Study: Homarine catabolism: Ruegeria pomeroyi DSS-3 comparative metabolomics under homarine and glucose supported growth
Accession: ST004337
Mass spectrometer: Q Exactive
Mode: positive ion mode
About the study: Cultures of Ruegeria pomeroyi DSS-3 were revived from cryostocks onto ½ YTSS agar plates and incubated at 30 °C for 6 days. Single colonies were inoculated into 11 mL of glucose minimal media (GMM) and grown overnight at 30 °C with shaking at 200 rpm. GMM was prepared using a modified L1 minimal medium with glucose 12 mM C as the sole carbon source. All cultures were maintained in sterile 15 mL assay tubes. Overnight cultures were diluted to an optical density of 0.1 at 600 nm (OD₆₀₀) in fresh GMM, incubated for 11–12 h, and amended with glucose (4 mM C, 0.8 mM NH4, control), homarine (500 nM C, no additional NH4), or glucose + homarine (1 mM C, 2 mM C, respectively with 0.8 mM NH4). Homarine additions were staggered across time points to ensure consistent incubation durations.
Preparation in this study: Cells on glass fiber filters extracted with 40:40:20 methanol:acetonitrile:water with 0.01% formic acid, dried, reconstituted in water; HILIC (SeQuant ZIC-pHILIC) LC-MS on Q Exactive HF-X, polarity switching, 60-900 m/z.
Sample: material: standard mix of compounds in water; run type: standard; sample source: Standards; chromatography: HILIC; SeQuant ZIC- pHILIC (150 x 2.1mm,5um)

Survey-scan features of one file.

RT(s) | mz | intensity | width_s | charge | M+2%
376 | 233.9597 | 5.6e4 | 28 | - | -
376 | 347.0032 | 3.0e4 | 13 | - | -
376 | 202.2168 | 2.4e4 | 23 | - | -
376 | 199.1806 | 2.1e4 | 24 | - | -
377 | 339.2641 | 3.8e4 | 82 | - | -
377 | 368.0495 | 3.8e4 | 23 | - | -
377 | 364.0628 | 3.5e4 | 5 | - | -
377 | 244.1907 | 2.5e4 | 32 | - | -
378 | 130.0500 | 2.0e5 | 33 | - | -
378 | 398.3739 | 1.3e5 | 18 | - | -
378 | 391.0004 | 9.4e4 | 21 | - | -
378 | 256.2632 | 6.5e4 | 31 | - | -
378 | 369.0184 | 4.1e4 | 12 | - | -
378 | 181.0529 | 2.8e4 | 15 | - | -
378 | 406.9741 | 2.5e4 | 17 | - | -
378 | 165.1468 | 2.2e4 | 79 | - | -
378 | 242.1582 | 1.9e4 | 34 | - | -
378 | 98.0969 | 1.9e4 | 16 | - | -
378 | 128.1071 | 1.8e4 | 44 | - | -
378 | 228.1226 | 1.6e4 | 26 | - | -
379 | 121.0722 | 1.7e5 | 14 | - | -
379 | 100.0761 | 1.4e5 | 68 | - | -
379 | 191.0483 | 4.2e4 | 19 | - | -
379 | 196.0039 | 3.2e4 | 14 | - | -
379 | 215.0878 | 2.1e4 | 20 | - | -
379 | 154.0442 | 2.1e4 | 9 | - | -
379 | 123.9399 | 1.6e4 | 4 | - | -
379 | 284.1967 | 7.0e4 | 22 | - | -
379 | 151.1311 | 4.2e4 | 101 | - | -
379 | 94.0531 | 1.6e4 | 7 | - | -
380 | 190.0821 | 3.0e4 | 21 | - | -
380 | 237.0300 | 2.6e4 | 12 | - | -
380 | 62.0374 | 2.6e4 | 14 | - | -
380 | 126.0552 | 2.5e4 | 21 | - | -
380 | 97.0653 | 2.2e4 | 31 | - | -
381 | 102.0666 | 1.6e5 | 18 | - | -
381 | 217.9860 | 1.4e5 | 30 | - | -
381 | 412.9823 | 7.2e4 | 21 | - | -
381 | 399.3775 | 3.2e4 | 17 | - | -
381 | 332.1853 | 2.6e4 | 72 | - | -
382 | 85.0766 | 5.7e4 | 7 | - | -
382 | 62.0438 | 5.3e4 | 16 | - | -
382 | 221.1461 | 4.3e4 | 22 | - | -
382 | 96.0813 | 3.2e4 | 74 | - | -
382 | 428.9561 | 3.0e4 | 23 | - | -
382 | 133.0633 | 2.7e4 | 9 | - | -
382 | 197.1284 | 2.5e4 | 32 | - | -
382 | 468.3893 | 2.3e4 | 6 | - | -
382 | 156.0768 | 2.3e4 | 9 | - | -
382 | 159.0764 | 1.9e4 | 17 | - | -
382 | 99.0921 | 1.7e4 | 47 | - | -
383 | 138.0914 | 1.2e5 | 129 | - | -
383 | 342.2022 | 5.4e4 | 34 | - | -
383 | 156.1383 | 2.5e4 | 17 | - | -
383 | 456.8832 | 2.0e4 | 22 | - | -
383 | 315.1581 | 1.7e4 | 13 | - | -
384 | 159.0652 | 7.9e4 | 26 | - | -
384 | 112.0621 | 4.2e4 | 11 | - | -
384 | 140.1070 | 2.7e4 | 17 | - | -
384 | 160.0969 | 2.3e4 | 19 | - | -
384 | 226.8126 | 2.2e4 | 24 | - | -
385 | 106.0527 | 3.9e4 | 7 | - | -
385 | 182.1174 | 2.8e4 | 23 | - | -
385 | 218.9785 | 2.5e4 | 29 | - | -
385 | 165.1386 | 2.4e4 | 33 | - | -
386 | 259.0122 | 5.2e4 | 23 | - | -
386 | 208.1696 | 4.3e4 | 91 | - | -
386 | 233.0664 | 2.8e4 | 21 | - | -
386 | 236.0725 | 2.2e4 | 4 | - | -
386 | 72.0451 | 1.9e4 | 5 | - | -
386 | 196.0801 | 1.7e4 | 9 | - | -
386 | 124.1032 | 1.6e4 | 8 | - | -
387 | 217.3034 | 3.0e4 | 39 | - | -
387 | 65.0267 | 2.2e4 | 14 | - | -
387 | 154.0975 | 1.9e4 | 18 | - | -
388 | 193.1337 | 3.1e4 | 91 | - | -
388 | 475.2970 | 2.9e4 | 43 | - | -
388 | 171.0764 | 2.8e4 | 24 | - | -
388 | 211.1692 | 2.6e4 | 83 | - | -
388 | 107.0706 | 2.5e4 | 38 | - | -
388 | 235.9128 | 2.2e4 | 10 | - | -
389 | 158.1539 | 3.0e4 | 69 | - | -
389 | 290.1274 | 2.7e4 | 9 | - | -
389 | 171.1379 | 2.4e4 | 20 | - | -
389 | 140.0107 | 2.3e4 | 50 | - | -
389 | 213.0934 | 2.2e4 | 72 | - | -
389 | 394.3527 | 1.7e4 | 6 | - | -
390 | 134.0965 | 2.7e4 | 47 | - | -
390 | 258.2791 | 2.2e4 | 32 | - | -
390 | 123.9408 | 1.9e4 | 10 | - | -
391 | 343.2953 | 7.3e4 | 99 | - | -
391 | 298.0968 | 4.7e4 | 89 | - | -
391 | 90.0555 | 4.6e4 | 44 | - | -
392 | 429.0735 | 4.4e4 | 14 | - | -
392 | 313.1757 | 4.0e4 | 95 | - | -
392 | 257.1498 | 2.8e4 | 30 | - | -
392 | 392.2873 | 2.3e4 | 20 | - | -
392 | 128.1072 | 2.0e4 | 29 | - | -
392 | 141.1022 | 2.0e4 | 11 | - | -
392 | 120.0558 | 1.9e4 | 10 | - | -
392 | 224.1639 | 1.7e4 | 6 | - | -
393 | 172.1226 | 4.4e4 | 31 | - | -
393 | 397.2696 | 3.6e4 | 75 | - | -
393 | 371.3267 | 3.3e4 | 37 | - | -
393 | 142.0862 | 2.4e4 | 44 | - | -
393 | 199.1694 | 1.9e4 | 17 | - | -
393 | 680.4801 | 2.7e4 | 67 | - | -
393 | 142.1169 | 2.3e4 | 11 | - | -
393 | 610.1840 | 2.1e4 | 15 | - | -
394 | 136.0869 | 2.1e5 | 4 | - | -
394 | 151.0974 | 1.5e5 | 4 | - | -
394 | 141.0658 | 1.5e5 | 6 | - | -
394 | 169.0972 | 1.5e5 | 4 | - | -
394 | 137.0822 | 1.4e5 | 7 | - | -
394 | 143.0816 | 9.9e4 | 4 | - | -
394 | 149.0822 | 9.6e4 | 7 | - | -
394 | 111.0920 | 9.6e4 | 4 | - | -
394 | 121.0650 | 9.3e4 | 4 | - | -
394 | 126.0664 | 8.9e4 | 5 | - | -
394 | 125.0823 | 8.9e4 | 47 | - | -
394 | 109.0764 | 8.5e4 | 4 | - | -
394 | 152.0818 | 7.1e4 | 4 | - | -
394 | 139.0865 | 6.9e4 | 4 | - | -
394 | 206.1029 | 5.7e4 | 7 | - | -
394 | 108.0562 | 5.5e4 | 7 | - | -
394 | 139.0502 | 4.4e4 | 31 | - | -
394 | 106.0528 | 3.9e4 | 7 | - | -
394 | 168.0768 | 3.3e4 | 4 | - | -
394 | 234.1339 | 2.6e4 | 9 | - | -
394 | 120.0907 | 2.0e4 | 16 | - | -
394 | 244.1178 | 1.9e4 | 5 | - | -
394 | 354.1407 | 1.6e4 | 13 | - | -
395 | 103.0870 | 4.3e4 | 21 | - | -
395 | 137.0458 | 3.3e4 | 33 | - | -
395 | 306.1810 | 2.4e4 | 50 | - | -
395 | 357.1155 | 2.3e4 | 20 | - | -
395 | 240.2320 | 1.9e4 | 15 | - | -
396 | 313.1432 | 4.7e4 | 122 | - | -
396 | 216.0667 | 3.0e4 | 33 | - | -
396 | 391.9607 | 2.4e4 | 40 | - | -
396 | 131.0816 | 2.3e4 | 7 | - | -
396 | 278.2111 | 2.1e4 | 13 | - | -
397 | 275.1752 | 2.2e4 | 24 | - | -
398 | 115.0505 | 1.8e4 | 25 | - | -
398 | 380.3367 | 1.7e4 | 24 | - | -
399 | 134.0352 | 7.8e4 | 7 | - | -
399 | 262.1242 | 2.3e4 | 30 | - | -
399 | 106.0753 | 1.9e4 | 28 | - | -
400 | 134.0965 | 2.1e4 | 22 | - | -
400 | 65.0268 | 1.7e4 | 26 | - | -
400 | 367.3320 | 1.7e4 | 13 | - | -
401 | 250.0510 | 1.0e5 | 42 | - | -
401 | 174.0138 | 2.6e4 | 14 | - | -
401 | 120.0810 | 1.9e4 | 29 | - | -
401 | 189.1233 | 1.8e4 | 13 | - | -
402 | 167.1067 | 2.0e4 | 24 | - | -
402 | 469.9384 | 2.0e4 | 19 | - | -
402 | 133.0630 | 1.8e4 | 9 | - | -
403 | 316.1881 | 5.0e4 | 25 | - | -
403 | 174.1853 | 1.7e4 | 11 | - | -
404 | 329.0633 | 5.0e4 | 17 | - | -
404 | 198.1279 | 3.0e4 | 34 | - | -
405 | 261.1209 | 1.5e5 | 35 | - | -
405 | 106.0529 | 3.5e4 | 9 | - | -
405 | 250.1782 | 2.5e4 | 14 | - | -
405 | 188.0319 | 2.3e4 | 30 | - | -
405 | 396.9160 | 2.0e4 | 16 | - | -
405 | 152.1070 | 1.6e4 | 25 | - | -
407 | 291.1073 | 1.6e4 | 16 | - | -
408 | 322.1130 | 2.0e4 | 9 | - | -
409 | 126.1027 | 2.4e5 | 4 | - | -
409 | 87.0922 | 2.3e5 | 4 | - | -
409 | 126.0663 | 2.3e5 | 4 | - | -
409 | 125.0823 | 2.2e5 | 4 | - | -
409 | 152.0818 | 2.2e5 | 5 | - | -
409 | 138.0662 | 2.0e5 | 4 | - | -
409 | 113.0712 | 1.9e5 | 4 | - | -
409 | 139.0865 | 1.8e5 | 8 | - | -
409 | 111.0556 | 1.7e5 | 4 | - | -
409 | 169.1083 | 1.7e5 | 9 | - | -
409 | 206.1034 | 1.6e5 | 6 | - | -
409 | 115.0868 | 1.5e5 | 4 | - | -
409 | 176.0927 | 1.4e5 | 4 | - | -
409 | 157.0972 | 1.4e5 | 5 | - | -
409 | 128.0819 | 1.4e5 | 5 | - | -
409 | 127.0867 | 1.4e5 | 4 | - | -
409 | 188.0926 | 1.2e5 | 11 | - | -
409 | 204.1240 | 1.1e5 | 4 | - | -
409 | 100.0510 | 1.1e5 | 4 | - | -
409 | 156.0768 | 1.0e5 | 7 | - | -
409 | 142.0974 | 1.0e5 | 11 | - | -
409 | 107.0607 | 9.7e4 | 4 | - | -
409 | 151.0865 | 8.8e4 | 4 | - | -
409 | 99.0921 | 8.8e4 | 5 | - | -
409 | 210.1237 | 8.7e4 | 7 | - | -
409 | 117.0661 | 8.4e4 | 4 | - | -
409 | 195.1232 | 8.1e4 | 4 | - | -
409 | 222.0977 | 7.9e4 | 4 | - | -
409 | 195.0879 | 7.8e4 | 5 | - | -
409 | 103.0870 | 6.8e4 | 26 | - | -
